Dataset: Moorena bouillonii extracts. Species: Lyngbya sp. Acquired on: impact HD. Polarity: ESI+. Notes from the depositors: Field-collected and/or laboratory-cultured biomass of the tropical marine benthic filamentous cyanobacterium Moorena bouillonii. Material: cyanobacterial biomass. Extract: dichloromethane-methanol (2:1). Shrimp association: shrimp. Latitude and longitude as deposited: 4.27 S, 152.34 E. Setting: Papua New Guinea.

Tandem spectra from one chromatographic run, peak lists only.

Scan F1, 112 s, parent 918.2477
m=407.118 h=5
m=421.131 h=26
m=422.136 h=8
m=423.126 h=4
m=424.093 h=25
m=425.093 h=5
m=426.089 h=7
m=438.097 h=3
m=467.146 h=9
m=481.158 h=51
m=482.164 h=9
m=764.237 h=3
m=822.251 h=28
m=823.252 h=14
m=824.242 h=16
m=825.251 h=4
m=826.256 h=4
m=858.217 h=7
m=858.281 h=3
m=860.220 h=7
m=861.207 h=4
m=882.272 h=62
m=883.277 h=36
m=884.268 h=31
m=885.272 h=13
m=886.268 h=3
m=918.249 h=100

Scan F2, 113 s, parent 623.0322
m=269.924 h=4
m=287.936 h=4
m=289.932 h=7
m=290.917 h=4
m=329.949 h=3
m=331.944 h=11
m=351.951 h=7
m=353.947 h=5
m=393.964 h=19
m=395.961 h=4
m=413.971 h=12
m=415.966 h=11
m=455.983 h=19
m=457.980 h=6
m=475.990 h=19
m=477.986 h=34
m=478.984 h=3
m=540.005 h=85
m=541.006 h=10
m=558.015 h=29
m=559.020 h=4
m=623.032 h=100

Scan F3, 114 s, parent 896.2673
m=140.083 h=35
m=158.095 h=11
m=171.985 h=30
m=174.002 h=5
m=182.008 h=14
m=189.998 h=7
m=196.025 h=100
m=197.028 h=6
m=200.019 h=37
m=200.110 h=29
m=201.023 h=7
m=210.041 h=20
m=214.036 h=86
m=214.127 h=5
m=215.040 h=9
m=228.053 h=11
m=228.145 h=20
m=385.133 h=6
m=396.038 h=5
m=399.152 h=44
m=400.157 h=6
m=420.076 h=8
m=422.072 h=9
m=438.086 h=13
m=440.084 h=5
m=587.219 h=9
m=609.092 h=6
m=623.196 h=10
m=800.271 h=14
m=801.266 h=6
m=802.267 h=5
m=836.245 h=15
m=837.246 h=7
m=838.244 h=18
m=839.242 h=5
m=896.266 h=11

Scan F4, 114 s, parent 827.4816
m=159.986 h=1
m=182.007 h=2
m=196.024 h=1
m=209.060 h=1
m=406.214 h=2
m=439.212 h=3
m=457.231 h=2
m=483.041 h=1
m=549.293 h=5
m=567.302 h=5
m=568.305 h=1
m=572.296 h=3
m=581.315 h=3
m=582.315 h=1
m=644.008 h=1
m=682.369 h=4
m=683.371 h=3
m=783.456 h=2
m=784.466 h=1
m=795.459 h=7
m=796.460 h=2
m=824.432 h=2
m=825.417 h=1
m=827.479 h=100

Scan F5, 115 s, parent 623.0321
m=125.965 h=5
m=269.925 h=5
m=274.920 h=3
m=287.936 h=5
m=289.931 h=7
m=290.917 h=4
m=291.927 h=4
m=329.948 h=4
m=331.945 h=12
m=333.940 h=4
m=351.952 h=9
m=353.947 h=5
m=373.956 h=4
m=393.964 h=21
m=395.960 h=5
m=413.971 h=14
m=415.967 h=14
m=455.983 h=20
m=457.980 h=6
m=475.990 h=19
m=477.986 h=37
m=478.984 h=4
m=540.004 h=91
m=541.007 h=10
m=558.015 h=30
m=623.032 h=100

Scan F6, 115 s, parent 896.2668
m=140.083 h=41
m=155.990 h=4
m=158.095 h=10
m=171.986 h=23
m=182.007 h=18
m=189.998 h=8
m=196.024 h=100
m=197.028 h=11
m=198.020 h=4
m=200.019 h=39
m=200.110 h=31
m=201.023 h=5
m=210.041 h=14
m=214.036 h=70
m=228.055 h=4
m=228.144 h=13
m=270.157 h=6
m=399.152 h=36
m=400.154 h=6
m=420.075 h=8
m=422.072 h=7
m=438.089 h=10
m=440.080 h=6
m=459.177 h=6
m=587.220 h=7
m=609.088 h=6
m=623.197 h=12
m=625.193 h=7
m=800.270 h=10
m=802.273 h=6
m=836.246 h=19
m=837.247 h=6
m=838.243 h=15
m=839.245 h=7
m=840.241 h=5
m=896.266 h=11

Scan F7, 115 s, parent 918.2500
m=196.027 h=3
m=214.032 h=3
m=236.014 h=3
m=292.144 h=3
m=352.165 h=10
m=407.117 h=5
m=421.134 h=28
m=422.140 h=4
m=423.127 h=4
m=424.094 h=26
m=425.097 h=8
m=426.089 h=12
m=427.100 h=3
m=467.142 h=7
m=481.161 h=29
m=482.157 h=5
m=483.166 h=3
m=553.085 h=9
m=555.081 h=5
m=609.200 h=3
m=613.109 h=2
m=622.025 h=3
m=822.252 h=28
m=823.257 h=11
m=824.250 h=15
m=825.257 h=4
m=858.231 h=8
m=859.252 h=3
m=860.233 h=6
m=862.233 h=4
m=882.272 h=63
m=883.278 h=47
m=884.274 h=39
m=885.271 h=14
m=886.280 h=2
m=918.252 h=100

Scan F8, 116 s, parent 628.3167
m=86.066 h=3
m=111.054 h=3
m=134.072 h=4
m=141.077 h=1
m=172.092 h=3
m=183.042 h=1
m=183.081 h=2
m=206.099 h=5
m=209.056 h=3
m=216.085 h=100
m=217.089 h=17
m=218.088 h=1
m=226.084 h=8
m=234.096 h=8
m=235.102 h=2
m=244.118 h=13
m=245.121 h=2
m=265.083 h=1
m=282.115 h=6
m=300.129 h=2
m=302.143 h=1
m=339.175 h=3
m=347.185 h=3
m=384.166 h=1
m=395.205 h=1
m=413.215 h=10
m=414.217 h=2
m=415.227 h=1
m=487.232 h=1
m=515.231 h=2
m=600.322 h=2
m=625.037 h=4
m=626.042 h=1
m=628.311 h=1

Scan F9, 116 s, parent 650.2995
m=332.090 h=1
m=390.143 h=1
m=435.204 h=1
m=523.203 h=1
m=544.222 h=1
m=594.274 h=1
m=650.299 h=100

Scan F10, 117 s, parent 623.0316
m=216.085 h=7
m=269.924 h=4
m=287.936 h=4
m=289.931 h=6
m=290.916 h=4
m=291.927 h=4
m=331.944 h=11
m=333.940 h=4
m=351.952 h=9
m=353.946 h=5
m=373.957 h=4
m=393.964 h=21
m=395.960 h=4
m=413.971 h=14
m=415.966 h=14
m=455.983 h=18
m=457.980 h=5
m=475.990 h=21
m=477.985 h=35
m=478.984 h=4
m=540.004 h=88
m=541.006 h=9
m=558.015 h=30
m=559.019 h=4
m=623.032 h=100

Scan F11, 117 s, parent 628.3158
m=86.065 h=2
m=111.052 h=3
m=134.072 h=4
m=172.091 h=3
m=183.082 h=2
m=206.100 h=5
m=209.057 h=4
m=216.085 h=100
m=217.089 h=13
m=226.084 h=9
m=234.097 h=8
m=235.101 h=1
m=244.118 h=14
m=245.124 h=2
m=282.115 h=5
m=283.102 h=1
m=300.129 h=2
m=339.174 h=4
m=347.189 h=2
m=384.165 h=1
m=395.207 h=1
m=413.214 h=7
m=414.221 h=2
m=515.227 h=4
m=516.233 h=1
m=600.322 h=1
m=625.036 h=2
m=628.315 h=1

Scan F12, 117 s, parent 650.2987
m=332.095 h=1
m=390.138 h=1
m=544.223 h=1
m=650.299 h=100

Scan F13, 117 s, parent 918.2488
m=196.026 h=4
m=200.107 h=3
m=214.037 h=5
m=407.109 h=5
m=421.136 h=20
m=422.136 h=6
m=424.090 h=21
m=425.090 h=8
m=426.091 h=10
m=438.114 h=3
m=467.143 h=6
m=481.159 h=31
m=482.164 h=7
m=483.158 h=3
m=553.076 h=5
m=622.031 h=3
m=627.202 h=3
m=650.301 h=3
m=651.295 h=4
m=666.261 h=7
m=822.188 h=4
m=822.250 h=36
m=823.254 h=8
m=824.242 h=15
m=825.259 h=4
m=826.236 h=3
m=858.224 h=13
m=859.230 h=5
m=860.225 h=8
m=861.230 h=4
m=882.278 h=63
m=883.275 h=27
m=884.272 h=33
m=885.264 h=12
m=918.248 h=100

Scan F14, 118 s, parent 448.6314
m=95.055 h=6
m=107.056 h=9
m=126.066 h=11
m=135.992 h=4
m=140.083 h=52
m=144.077 h=8
m=155.988 h=8
m=158.095 h=7
m=163.996 h=6
m=171.985 h=31
m=174.004 h=10
m=178.013 h=5
m=182.007 h=48
m=184.003 h=6
m=189.996 h=16
m=196.024 h=38
m=198.022 h=6
m=200.019 h=100
m=207.016 h=5
m=210.041 h=12
m=212.037 h=4
m=214.037 h=27
m=215.039 h=9
m=228.145 h=4
m=270.156 h=22
m=329.102 h=4
m=385.141 h=7
m=399.151 h=29
m=401.165 h=5
m=446.295 h=7

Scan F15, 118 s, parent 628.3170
m=86.065 h=2
m=111.053 h=4
m=134.071 h=4
m=172.091 h=3
m=183.039 h=1
m=183.081 h=2
m=206.100 h=5
m=209.058 h=4
m=216.085 h=100
m=217.089 h=14
m=218.092 h=1
m=226.085 h=8
m=227.086 h=1
m=234.097 h=9
m=235.100 h=1
m=244.119 h=14
m=245.122 h=2
m=265.088 h=1
m=282.115 h=5
m=283.101 h=1
m=300.127 h=2
m=339.176 h=4
m=347.189 h=2
m=395.205 h=2
m=413.215 h=8
m=414.217 h=2
m=487.234 h=1
m=515.231 h=2
m=516.231 h=1
m=600.321 h=1
m=628.315 h=1

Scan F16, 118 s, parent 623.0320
m=216.085 h=19
m=269.925 h=4
m=289.932 h=6
m=331.944 h=10
m=351.952 h=7
m=353.946 h=4
m=393.964 h=18
m=413.971 h=11
m=415.966 h=11
m=455.983 h=16
m=457.978 h=5
m=475.991 h=19
m=477.985 h=32
m=540.004 h=84
m=541.007 h=9
m=558.016 h=28
m=623.031 h=100

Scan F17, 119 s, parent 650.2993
m=390.139 h=1
m=435.202 h=1
m=523.195 h=1
m=544.216 h=1
m=594.272 h=1
m=650.299 h=100

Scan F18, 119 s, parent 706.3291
m=164.086 h=12
m=172.090 h=3
m=206.098 h=3
m=209.055 h=3
m=216.085 h=100
m=217.089 h=11
m=226.085 h=2
m=234.095 h=3
m=282.115 h=3
m=322.133 h=5
m=491.229 h=13
m=492.227 h=3
m=610.241 h=2
m=644.018 h=3
m=650.297 h=20
m=651.295 h=7
m=666.266 h=4
m=667.268 h=2
m=703.247 h=2

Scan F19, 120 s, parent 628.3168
m=86.065 h=2
m=111.053 h=4
m=134.072 h=5
m=172.091 h=3
m=183.040 h=2
m=183.083 h=2
m=206.100 h=5
m=209.057 h=4
m=216.085 h=100
m=217.088 h=15
m=218.092 h=1
m=226.085 h=9
m=227.088 h=1
m=234.097 h=8
m=235.100 h=1
m=244.118 h=14
m=245.122 h=3
m=265.087 h=1
m=282.115 h=5
m=283.102 h=1
m=300.126 h=3
m=339.176 h=3
m=347.188 h=2
m=395.203 h=2
m=413.216 h=8
m=414.218 h=2
m=515.228 h=3
m=628.317 h=1

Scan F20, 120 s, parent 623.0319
m=216.085 h=17
m=289.931 h=5
m=331.944 h=8
m=351.952 h=6
m=393.964 h=17
m=413.971 h=11
m=415.968 h=11
m=455.983 h=15
m=457.979 h=4
m=475.990 h=15
m=477.986 h=29
m=540.004 h=80
m=541.008 h=9
m=558.016 h=27
m=623.032 h=100

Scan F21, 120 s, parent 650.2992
m=332.096 h=1
m=390.140 h=1
m=404.122 h=1
m=522.212 h=1
m=544.218 h=1
m=545.219 h=1
m=594.273 h=1
m=650.299 h=100

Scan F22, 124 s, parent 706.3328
m=134.072 h=5
m=164.085 h=17
m=183.081 h=3
m=198.042 h=4
m=206.102 h=6
m=207.042 h=3
m=216.085 h=100
m=217.088 h=12
m=218.090 h=3
m=283.096 h=3
m=300.123 h=3
m=322.131 h=7
m=491.230 h=13
m=492.228 h=3
m=622.026 h=3
m=644.011 h=9
m=650.301 h=23
m=651.306 h=4
m=652.293 h=4
m=666.261 h=4

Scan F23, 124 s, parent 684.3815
m=99.015 h=27
m=164.085 h=100
m=165.088 h=14
m=262.130 h=18
m=290.127 h=92
m=291.130 h=19
m=292.130 h=6
m=417.232 h=16
m=418.237 h=6
m=530.321 h=5
m=616.315 h=3
m=622.035 h=5

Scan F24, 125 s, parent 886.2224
m=140.083 h=2
m=171.984 h=2
m=200.022 h=2
m=353.021 h=2
m=403.123 h=4
m=410.074 h=6
m=411.081 h=1
m=579.062 h=2
m=581.082 h=2
m=582.085 h=1
m=650.292 h=3
m=732.179 h=2
m=746.230 h=2
m=747.237 h=2
m=790.225 h=80
m=791.228 h=35
m=792.219 h=36
m=793.226 h=14
m=794.222 h=4
m=795.242 h=2
m=806.209 h=1
m=806.249 h=2
m=826.203 h=18
m=827.199 h=6
m=827.470 h=2
m=828.198 h=14
m=829.206 h=4
m=830.199 h=3
m=850.246 h=51
m=851.246 h=22
m=852.247 h=27
m=853.250 h=9
m=854.245 h=2
m=866.241 h=3
m=886.222 h=100

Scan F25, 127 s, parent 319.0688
m=103.025 h=35
m=104.028 h=2
m=115.025 h=2
m=127.028 h=36
m=128.036 h=19
m=129.042 h=2
m=131.022 h=3
m=143.026 h=6
m=145.041 h=29
m=146.044 h=3
m=151.054 h=2
m=155.038 h=100
m=156.041 h=10
m=174.999 h=3
m=190.998 h=5

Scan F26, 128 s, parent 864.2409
m=140.083 h=89
m=141.086 h=12
m=153.973 h=16
m=158.095 h=14
m=171.986 h=56
m=182.008 h=77
m=200.020 h=100
m=200.110 h=43
m=207.016 h=13
m=209.014 h=12
m=335.007 h=14
m=353.018 h=50
m=354.022 h=12
m=371.028 h=21
m=483.040 h=15
m=519.017 h=22
m=521.018 h=14
m=541.088 h=15
m=577.062 h=72
m=578.064 h=18
m=579.060 h=49
m=580.063 h=13
m=580.179 h=39
m=595.075 h=15
m=597.070 h=12
m=710.199 h=14
m=746.172 h=16
m=748.173 h=16
m=768.242 h=49
m=769.242 h=18
m=770.241 h=19
m=804.218 h=47
m=805.223 h=25
m=806.214 h=44
m=807.214 h=17
m=864.239 h=42

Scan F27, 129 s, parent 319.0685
m=102.019 h=2
m=103.026 h=30
m=104.029 h=3
m=115.028 h=2
m=117.042 h=2
m=126.021 h=3
m=127.028 h=30
m=128.035 h=11
m=129.037 h=2
m=131.021 h=3
m=143.025 h=10
m=145.041 h=39
m=146.046 h=4
m=155.038 h=100
m=156.041 h=12
m=190.998 h=5
m=253.086 h=2

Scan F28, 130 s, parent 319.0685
m=103.025 h=31
m=104.030 h=4
m=127.028 h=30
m=128.037 h=12
m=131.025 h=5
m=133.077 h=3
m=143.025 h=7
m=145.041 h=55
m=146.045 h=5
m=151.053 h=4
m=155.038 h=100
m=156.040 h=13

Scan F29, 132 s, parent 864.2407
m=140.083 h=83
m=141.087 h=11
m=153.974 h=15
m=158.095 h=12
m=171.037 h=11
m=171.985 h=58
m=182.008 h=82
m=200.019 h=100
m=200.110 h=38
m=207.016 h=21
m=325.024 h=13
m=335.007 h=15
m=353.018 h=55
m=371.028 h=21
m=519.021 h=28
m=521.016 h=19
m=541.085 h=16
m=577.064 h=73
m=578.066 h=14
m=579.063 h=44
m=580.066 h=11
m=580.175 h=36
m=595.076 h=14
m=597.072 h=12
m=622.188 h=12
m=710.196 h=19
m=746.177 h=12
m=768.245 h=42
m=769.246 h=16
m=770.240 h=17
m=804.219 h=50
m=805.221 h=21
m=806.210 h=45
m=807.215 h=18
m=808.205 h=13
m=864.243 h=38

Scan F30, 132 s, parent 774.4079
m=132.077 h=1
m=134.072 h=1
m=196.114 h=1
m=395.684 h=1
m=441.237 h=1
m=450.236 h=1
m=564.283 h=1
m=565.287 h=1
m=622.025 h=1
m=699.383 h=1
m=730.385 h=2
m=755.460 h=2
m=774.408 h=100

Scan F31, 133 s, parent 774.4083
m=132.079 h=1
m=196.117 h=1
m=395.681 h=2
m=396.182 h=1
m=441.236 h=1
m=556.294 h=1
m=564.271 h=1
m=565.277 h=1
m=608.300 h=1
m=699.371 h=1
m=700.378 h=1
m=730.379 h=1
m=755.461 h=1
m=774.408 h=100

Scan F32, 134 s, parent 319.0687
m=103.026 h=40
m=115.027 h=4
m=127.029 h=40
m=128.034 h=14
m=143.023 h=5
m=145.042 h=49
m=146.046 h=7
m=147.002 h=3
m=155.038 h=100
m=156.040 h=19
m=190.997 h=9

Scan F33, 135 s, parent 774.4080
m=134.073 h=1
m=196.114 h=1
m=257.133 h=1
m=385.201 h=1
m=395.684 h=2
m=419.249 h=2
m=557.305 h=1
m=564.277 h=1
m=612.383 h=1
m=622.374 h=1
m=699.381 h=1
m=700.378 h=1
m=731.378 h=1
m=755.465 h=3
m=774.409 h=100

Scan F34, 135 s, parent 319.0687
m=103.025 h=43
m=104.028 h=6
m=115.027 h=5
m=117.042 h=4
m=127.029 h=42
m=128.036 h=11
m=131.024 h=3
m=145.041 h=39
m=146.043 h=8
m=155.039 h=100
m=156.042 h=8
m=174.996 h=4
m=190.996 h=4

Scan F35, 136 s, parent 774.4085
m=196.115 h=2
m=395.674 h=1
m=564.277 h=2
m=565.279 h=1
m=594.372 h=1
m=755.458 h=2
m=774.406 h=100

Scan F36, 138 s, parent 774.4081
m=132.078 h=2
m=134.072 h=3
m=144.046 h=1
m=224.112 h=1
m=556.292 h=1
m=730.388 h=1
m=746.429 h=1
m=755.456 h=1
m=774.408 h=100

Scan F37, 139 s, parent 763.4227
m=121.038 h=1
m=134.071 h=15
m=135.074 h=3
m=156.079 h=1
m=161.039 h=8
m=164.086 h=66
m=165.088 h=8
m=176.050 h=2
m=204.121 h=11
m=205.119 h=1
m=222.096 h=1
m=232.117 h=100
m=233.120 h=15
m=250.093 h=1
m=274.132 h=3
m=288.147 h=17
m=289.153 h=2
m=298.130 h=1
m=319.189 h=3
m=320.198 h=1
m=326.167 h=2
m=331.191 h=13
m=332.198 h=7
m=333.198 h=1
m=354.162 h=2
m=372.173 h=2
m=469.226 h=2
m=487.240 h=9
m=488.242 h=4
m=522.294 h=42
m=523.296 h=15
m=524.292 h=3
m=602.034 h=2
m=649.395 h=20
m=650.398 h=11
m=651.415 h=2

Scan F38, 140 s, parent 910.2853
m=107.057 h=4
m=140.083 h=24
m=158.094 h=8
m=166.139 h=4
m=171.986 h=18
m=178.012 h=5
m=189.994 h=4
m=196.025 h=11
m=200.109 h=17
m=210.041 h=100
m=211.044 h=19
m=214.036 h=24
m=228.054 h=46
m=228.144 h=29
m=229.055 h=5
m=246.155 h=6
m=396.039 h=4
m=399.153 h=18
m=400.155 h=7
m=401.149 h=4
m=434.092 h=6
m=452.107 h=4
m=459.173 h=7
m=587.206 h=7
m=623.115 h=5
m=623.195 h=12
m=625.196 h=6
m=683.221 h=6
m=814.281 h=8
m=815.272 h=4
m=816.297 h=4
m=850.264 h=7
m=851.265 h=5
m=852.257 h=8
m=853.253 h=4
m=910.284 h=6

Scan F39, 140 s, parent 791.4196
m=135.057 h=8
m=164.085 h=100
m=165.087 h=8
m=182.134 h=10
m=192.084 h=53
m=193.085 h=10
m=210.098 h=7
m=210.131 h=6
m=220.080 h=65
m=221.086 h=6
m=254.117 h=14
m=274.128 h=8
m=302.163 h=9
m=310.147 h=24
m=311.149 h=9
m=352.148 h=14
m=383.195 h=6
m=391.173 h=23
m=401.235 h=6
m=409.223 h=8
m=445.223 h=61
m=446.224 h=27
m=447.227 h=8
m=500.266 h=11
m=501.250 h=90
m=502.254 h=27
m=503.253 h=11
m=572.332 h=8
m=573.327 h=6
m=600.320 h=77
m=601.327 h=30
m=602.322 h=15
m=636.323 h=4
m=711.929 h=4
m=729.943 h=7
m=791.420 h=48

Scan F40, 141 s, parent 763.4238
m=88.045 h=1
m=134.072 h=22
m=135.075 h=3
m=156.081 h=1
m=161.036 h=1
m=164.085 h=76
m=165.089 h=9
m=204.121 h=17
m=205.126 h=3
m=224.109 h=1
m=232.117 h=100
m=233.120 h=15
m=234.125 h=2
m=274.132 h=2
m=288.147 h=13
m=289.149 h=2
m=319.194 h=5
m=331.192 h=22
m=332.191 h=3
m=487.240 h=4
m=522.293 h=47
m=523.300 h=15
m=524.296 h=3
m=649.396 h=25
m=650.403 h=10
m=651.396 h=2
